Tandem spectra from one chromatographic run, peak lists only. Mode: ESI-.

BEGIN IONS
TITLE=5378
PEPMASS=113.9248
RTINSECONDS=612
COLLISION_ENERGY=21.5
68.9942 82
69.9975 83
97.9299 12
113.9248 100
END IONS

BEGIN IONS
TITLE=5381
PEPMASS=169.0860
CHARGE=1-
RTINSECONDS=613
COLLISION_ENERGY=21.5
71.0487 8
118.9896 7
125.0959 100
169.0863 41
END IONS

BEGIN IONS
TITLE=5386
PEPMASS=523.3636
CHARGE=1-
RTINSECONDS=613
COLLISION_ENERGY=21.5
58.9622 84
63.0237 71
82.9951 79
203.2248 95
248.7948 93
413.7794 100
END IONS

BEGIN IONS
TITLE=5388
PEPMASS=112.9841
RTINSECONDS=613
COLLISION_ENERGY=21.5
68.9942 100
112.9841 10
END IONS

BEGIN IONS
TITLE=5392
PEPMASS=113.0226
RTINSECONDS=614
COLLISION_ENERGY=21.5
68.9942 100
69.0479 2
END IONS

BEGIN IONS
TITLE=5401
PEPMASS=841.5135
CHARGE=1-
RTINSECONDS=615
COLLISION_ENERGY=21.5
86.8849 2
110.8468 2
201.0329 2
262.0230 2
279.2337 4
319.0042 2
323.3923 2
495.6771 2
781.5269 4
841.5145 100
END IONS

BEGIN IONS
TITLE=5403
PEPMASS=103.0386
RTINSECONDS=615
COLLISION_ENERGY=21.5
57.0330 100
59.0485 15
99.9244 14
100.9244 39
103.0387 34
END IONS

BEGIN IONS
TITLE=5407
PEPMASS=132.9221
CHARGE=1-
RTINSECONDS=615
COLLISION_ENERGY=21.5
100.9321 5
115.9193 100
116.9195 5
132.9221 20
END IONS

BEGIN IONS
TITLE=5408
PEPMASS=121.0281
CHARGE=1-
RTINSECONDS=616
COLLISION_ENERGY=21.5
51.2834 2
70.8317 12
94.0283 2
121.0281 100
END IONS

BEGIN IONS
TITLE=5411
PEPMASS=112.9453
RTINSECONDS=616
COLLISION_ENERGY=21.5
68.9942 100
END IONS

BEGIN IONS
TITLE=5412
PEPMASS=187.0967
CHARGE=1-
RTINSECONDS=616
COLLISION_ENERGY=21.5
64.0050 3
64.0895 3
113.9249 6
125.0959 42
126.9070 4
142.8969 8
143.8978 8
158.8920 17
159.8927 16
187.0966 100
END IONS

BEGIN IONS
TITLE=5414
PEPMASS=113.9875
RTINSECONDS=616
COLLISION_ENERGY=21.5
59.0488 3
68.9942 100
69.9073 6
69.9114 22
69.9976 79
97.9298 13
113.9876 13
END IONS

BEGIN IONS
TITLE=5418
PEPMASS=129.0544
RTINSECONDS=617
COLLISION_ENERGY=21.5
56.0658 27
68.1646 26
71.2046 31
71.2098 100
85.0277 45
86.2285 28
102.6287 27
122.2785 27
125.9013 26
END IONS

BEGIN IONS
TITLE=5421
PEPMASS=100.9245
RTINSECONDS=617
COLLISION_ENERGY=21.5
78.0765 2
81.0139 2
100.9245 100
END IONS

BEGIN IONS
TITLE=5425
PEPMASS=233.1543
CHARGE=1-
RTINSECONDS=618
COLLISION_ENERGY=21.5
119.0665 1
155.0542 1
214.9987 1
233.1543 100
END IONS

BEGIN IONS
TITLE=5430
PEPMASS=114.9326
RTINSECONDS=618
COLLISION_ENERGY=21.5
68.9942 38
71.0637 19
77.9097 3
97.9295 7
99.9243 66
114.9327 100
END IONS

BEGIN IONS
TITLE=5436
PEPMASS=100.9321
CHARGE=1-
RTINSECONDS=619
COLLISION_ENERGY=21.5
60.7531 1
97.2665 3
100.9321 100
END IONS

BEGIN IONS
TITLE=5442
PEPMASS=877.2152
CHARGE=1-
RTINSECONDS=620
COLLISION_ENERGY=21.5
69.0164 100
91.0206 36
120.0355 3
165.0397 30
202.8141 4
223.0280 36
234.0345 3
239.0589 37
297.0443 4
300.0510 3
680.9051 4
END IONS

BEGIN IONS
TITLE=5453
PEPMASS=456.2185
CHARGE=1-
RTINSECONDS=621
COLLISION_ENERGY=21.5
99.9243 58
115.9194 60
117.9349 15
144.9224 47
190.9344 16
296.8464 18
411.2215 100
END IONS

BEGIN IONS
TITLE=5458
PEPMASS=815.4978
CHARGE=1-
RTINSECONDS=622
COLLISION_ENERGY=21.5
241.2145 2
253.0170 2
286.7753 2
392.1475 2
587.3231 2
765.5264 3
815.4980 100
END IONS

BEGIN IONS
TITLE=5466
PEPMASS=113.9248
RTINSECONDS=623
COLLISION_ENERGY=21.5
68.9942 100
69.9975 93
113.9249 75
END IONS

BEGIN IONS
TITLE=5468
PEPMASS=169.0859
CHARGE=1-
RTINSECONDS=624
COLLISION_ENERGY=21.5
56.9335 5
69.0015 5
71.0487 12
76.1060 5
125.0957 100
169.0861 38
END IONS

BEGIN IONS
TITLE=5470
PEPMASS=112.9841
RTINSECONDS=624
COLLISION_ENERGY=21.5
68.9942 100
112.9841 10
END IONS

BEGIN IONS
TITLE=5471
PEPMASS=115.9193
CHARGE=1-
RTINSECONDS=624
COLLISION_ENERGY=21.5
99.9242 10
115.9193 100
END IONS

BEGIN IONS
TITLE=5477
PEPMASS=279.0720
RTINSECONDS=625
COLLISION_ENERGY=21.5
84.0957 25
85.0281 21
122.1618 21
129.0181 100
132.8846 20
215.0707 22
END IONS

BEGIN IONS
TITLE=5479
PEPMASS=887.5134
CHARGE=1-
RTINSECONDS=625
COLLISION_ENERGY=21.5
68.9942 17
112.9842 100
END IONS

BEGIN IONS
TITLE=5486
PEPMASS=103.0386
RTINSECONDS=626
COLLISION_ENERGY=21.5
57.0330 100
59.0486 17
103.0387 41
END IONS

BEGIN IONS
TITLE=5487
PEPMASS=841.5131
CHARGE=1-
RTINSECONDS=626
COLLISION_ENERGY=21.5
61.9868 4
169.1668 3
370.9395 3
379.2419 3
435.4893 3
841.5137 100
END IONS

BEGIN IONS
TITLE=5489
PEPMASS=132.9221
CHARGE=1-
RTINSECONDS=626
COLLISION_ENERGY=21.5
100.9323 6
115.9193 100
116.9191 4
132.9220 20
END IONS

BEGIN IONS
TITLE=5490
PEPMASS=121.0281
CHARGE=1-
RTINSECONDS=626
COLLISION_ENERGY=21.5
70.6352 16
71.6310 2
81.0209 2
82.3990 2
82.7036 2
112.4437 2
117.2376 2
121.0281 100
END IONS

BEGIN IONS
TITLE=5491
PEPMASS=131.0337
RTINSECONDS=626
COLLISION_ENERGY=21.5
87.0434 91
99.9239 40
113.9247 100
131.0334 56
END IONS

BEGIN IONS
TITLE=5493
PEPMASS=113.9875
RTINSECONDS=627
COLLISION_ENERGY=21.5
68.9942 100
69.9975 80
96.1310 4
97.9300 7
113.9876 15
END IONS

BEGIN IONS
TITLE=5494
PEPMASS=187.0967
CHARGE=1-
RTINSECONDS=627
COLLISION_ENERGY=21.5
115.1279 4
125.0958 47
134.0693 4
142.8968 9
143.8977 8
148.8759 4
158.8914 11
159.8928 10
171.1178 4
187.0968 100
END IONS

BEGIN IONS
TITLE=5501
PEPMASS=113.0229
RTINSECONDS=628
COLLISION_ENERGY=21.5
68.9942 100
END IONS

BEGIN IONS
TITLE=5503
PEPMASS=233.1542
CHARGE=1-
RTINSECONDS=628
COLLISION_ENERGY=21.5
60.9169 1
197.0529 2
233.1542 100
END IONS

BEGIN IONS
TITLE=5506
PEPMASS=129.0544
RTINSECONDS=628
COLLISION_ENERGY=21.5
50.7955 20
71.2078 41
71.2117 100
71.7278 20
106.2566 25
109.3202 22
END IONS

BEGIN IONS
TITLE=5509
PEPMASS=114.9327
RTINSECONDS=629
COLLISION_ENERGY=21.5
68.9942 57
97.9298 9
99.0258 8
99.9243 58
114.9326 100
END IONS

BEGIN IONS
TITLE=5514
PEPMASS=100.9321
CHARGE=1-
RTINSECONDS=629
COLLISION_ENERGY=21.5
69.8842 3
75.0923 2
100.9320 100
END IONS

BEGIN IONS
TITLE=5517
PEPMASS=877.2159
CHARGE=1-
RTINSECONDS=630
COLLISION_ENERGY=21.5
90.8781 10
91.0204 98
154.8905 12
165.0401 92
219.2513 25
223.0282 94
239.0593 100
297.0471 12
305.3170 13
307.0914 11
308.1875 11
310.1564 10
313.0780 17
337.0825 10
741.1808 12
END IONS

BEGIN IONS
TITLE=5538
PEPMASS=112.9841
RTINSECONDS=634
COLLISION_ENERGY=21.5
68.9942 100
112.9841 11
END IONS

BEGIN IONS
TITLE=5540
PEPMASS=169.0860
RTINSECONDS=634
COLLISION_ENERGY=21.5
59.0614 6
70.9246 28
71.0486 6
125.0958 100
169.0860 35
END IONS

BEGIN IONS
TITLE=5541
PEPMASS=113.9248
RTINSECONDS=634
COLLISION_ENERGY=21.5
68.9942 100
69.9975 87
72.8995 6
97.9300 7
113.9248 83
END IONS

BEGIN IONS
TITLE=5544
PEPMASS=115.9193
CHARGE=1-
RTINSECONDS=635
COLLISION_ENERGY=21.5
99.9243 11
115.9193 100
END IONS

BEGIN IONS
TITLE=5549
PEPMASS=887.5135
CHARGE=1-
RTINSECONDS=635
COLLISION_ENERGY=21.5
68.9941 14
112.9841 100
END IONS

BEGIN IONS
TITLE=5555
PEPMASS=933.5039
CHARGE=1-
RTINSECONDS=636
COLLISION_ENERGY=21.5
100.9321 18
115.9193 59
158.9743 100
644.6227 2
END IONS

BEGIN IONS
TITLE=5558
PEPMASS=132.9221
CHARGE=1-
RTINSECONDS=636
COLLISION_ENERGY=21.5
100.9321 5
115.9193 100
116.9193 4
132.9222 20
END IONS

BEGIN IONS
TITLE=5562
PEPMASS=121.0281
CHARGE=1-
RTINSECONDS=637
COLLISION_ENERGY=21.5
70.9193 9
70.9235 4
78.6621 2
82.2570 2
83.6090 3
86.4632 2
121.0281 100
END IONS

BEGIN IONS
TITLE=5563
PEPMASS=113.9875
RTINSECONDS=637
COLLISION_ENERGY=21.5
59.0488 5
68.9942 100
69.9975 90
97.9299 12
113.9873 18
END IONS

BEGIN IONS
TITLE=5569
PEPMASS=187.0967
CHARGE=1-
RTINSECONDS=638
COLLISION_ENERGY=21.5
87.9297 3
99.9242 3
125.0586 3
125.0957 42
142.8973 4
143.8974 8
158.8923 9
159.8930 12
187.0968 100
END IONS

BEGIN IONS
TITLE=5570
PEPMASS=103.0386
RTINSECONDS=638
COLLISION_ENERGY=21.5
57.0331 100
73.9385 11
103.0385 35
END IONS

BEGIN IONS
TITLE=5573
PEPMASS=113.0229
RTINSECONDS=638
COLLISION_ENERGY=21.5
68.9942 100
END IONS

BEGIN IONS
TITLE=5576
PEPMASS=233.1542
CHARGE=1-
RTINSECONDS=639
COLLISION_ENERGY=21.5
72.9449 1
123.0193 2
188.9418 3
233.1543 100
END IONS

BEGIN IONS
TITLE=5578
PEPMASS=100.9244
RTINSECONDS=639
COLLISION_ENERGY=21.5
59.0717 4
100.9245 100
END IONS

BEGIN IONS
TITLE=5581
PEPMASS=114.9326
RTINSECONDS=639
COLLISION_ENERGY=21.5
59.0124 4
68.9942 33
99.9242 65
114.9327 100
END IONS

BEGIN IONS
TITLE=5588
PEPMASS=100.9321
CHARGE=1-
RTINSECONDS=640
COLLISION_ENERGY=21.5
69.0476 14
69.0518 18
100.9321 100
END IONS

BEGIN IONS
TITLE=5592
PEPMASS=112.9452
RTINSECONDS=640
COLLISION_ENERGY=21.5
68.9942 100
END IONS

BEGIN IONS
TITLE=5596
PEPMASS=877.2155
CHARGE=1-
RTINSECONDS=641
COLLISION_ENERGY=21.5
62.9948 6
74.9724 7
81.9928 7
91.0205 100
105.8503 5
135.9427 6
165.0397 91
223.0276 88
239.0592 87
269.3163 6
297.0464 14
313.0782 8
385.9121 6
END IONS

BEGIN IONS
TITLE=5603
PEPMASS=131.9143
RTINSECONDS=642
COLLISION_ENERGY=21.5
70.9034 15
86.0242 3
99.9243 13
100.9319 6
115.9193 100
END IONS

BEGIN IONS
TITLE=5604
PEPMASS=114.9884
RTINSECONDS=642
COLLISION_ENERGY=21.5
68.9942 46
97.9299 9
99.9242 100
114.9885 7
END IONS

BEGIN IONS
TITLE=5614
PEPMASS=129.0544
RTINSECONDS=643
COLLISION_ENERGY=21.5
50.7507 8
50.8800 8
59.9050 7
61.5204 6
61.6520 6
69.4911 100
69.4954 32
85.0280 17
115.7016 7
123.5357 6
END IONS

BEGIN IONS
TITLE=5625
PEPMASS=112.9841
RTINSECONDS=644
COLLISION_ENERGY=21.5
68.9942 100
112.9841 11
END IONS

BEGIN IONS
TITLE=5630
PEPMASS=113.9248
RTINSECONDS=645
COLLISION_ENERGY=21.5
68.9942 100
69.9976 93
70.8972 11
70.9016 8
81.9390 3
97.9296 10
113.9249 79
END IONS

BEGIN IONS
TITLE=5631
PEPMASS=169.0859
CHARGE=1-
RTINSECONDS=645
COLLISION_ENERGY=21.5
71.0610 36
121.8912 7
125.0958 100
147.0544 6
169.0862 34
END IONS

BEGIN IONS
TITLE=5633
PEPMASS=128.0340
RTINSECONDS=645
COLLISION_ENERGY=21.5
62.4457 14
66.5555 13
70.8620 46
70.8664 40
71.4360 12
81.9298 12
87.5720 13
110.4377 12
111.6605 14
128.0340 100
END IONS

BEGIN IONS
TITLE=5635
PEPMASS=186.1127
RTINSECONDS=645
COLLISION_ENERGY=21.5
70.0256 5
71.1000 5
121.9597 6
125.0959 66
130.9063 5
142.8971 10
157.0075 5
158.8924 13
186.1126 100
END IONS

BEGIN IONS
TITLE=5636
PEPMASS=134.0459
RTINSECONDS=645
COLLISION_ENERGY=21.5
68.9408 7
116.9195 100
117.9178 22
134.0456 87
END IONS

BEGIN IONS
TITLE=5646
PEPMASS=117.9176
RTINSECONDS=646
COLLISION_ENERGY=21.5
68.0064 4
99.9242 100
100.9242 11
101.9226 5
117.9175 43
END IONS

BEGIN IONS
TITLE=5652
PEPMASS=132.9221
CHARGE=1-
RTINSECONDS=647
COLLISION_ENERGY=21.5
100.9320 5
115.9193 100
116.9194 4
132.9221 21
END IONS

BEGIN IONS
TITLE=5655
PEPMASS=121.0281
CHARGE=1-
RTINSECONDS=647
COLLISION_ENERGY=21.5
70.5510 16
75.3569 2
121.0280 100
END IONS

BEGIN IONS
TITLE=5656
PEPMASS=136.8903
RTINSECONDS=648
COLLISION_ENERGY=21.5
93.0331 16
93.0438 6
136.8904 100
END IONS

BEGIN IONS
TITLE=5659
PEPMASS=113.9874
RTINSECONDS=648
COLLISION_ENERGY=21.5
58.9616 4
68.9942 97
69.9976 100
83.0971 4
97.9299 12
113.9874 14
END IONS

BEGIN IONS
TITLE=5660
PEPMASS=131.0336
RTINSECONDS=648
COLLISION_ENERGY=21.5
85.0643 36
87.0436 64
99.9242 29
113.9248 100
END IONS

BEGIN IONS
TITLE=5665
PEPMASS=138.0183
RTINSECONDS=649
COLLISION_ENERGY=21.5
85.0565 7
108.0208 11
138.0184 100
END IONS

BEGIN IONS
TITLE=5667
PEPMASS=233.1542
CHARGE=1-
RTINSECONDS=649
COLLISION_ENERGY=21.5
52.2962 2
70.8407 10
73.5537 2
79.2698 2
105.2802 1
128.2652 1
136.4139 2
138.0740 2
233.1543 100
END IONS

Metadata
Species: Solanum lycopersicum
Instrument: Thermo Q Exactive Plus Orbitrap
Strain: Moneymaker
Material: roots
Treatment: hypoxia (48 h waterlogging)
Method: C30 reversed phase, negative mode
Extract: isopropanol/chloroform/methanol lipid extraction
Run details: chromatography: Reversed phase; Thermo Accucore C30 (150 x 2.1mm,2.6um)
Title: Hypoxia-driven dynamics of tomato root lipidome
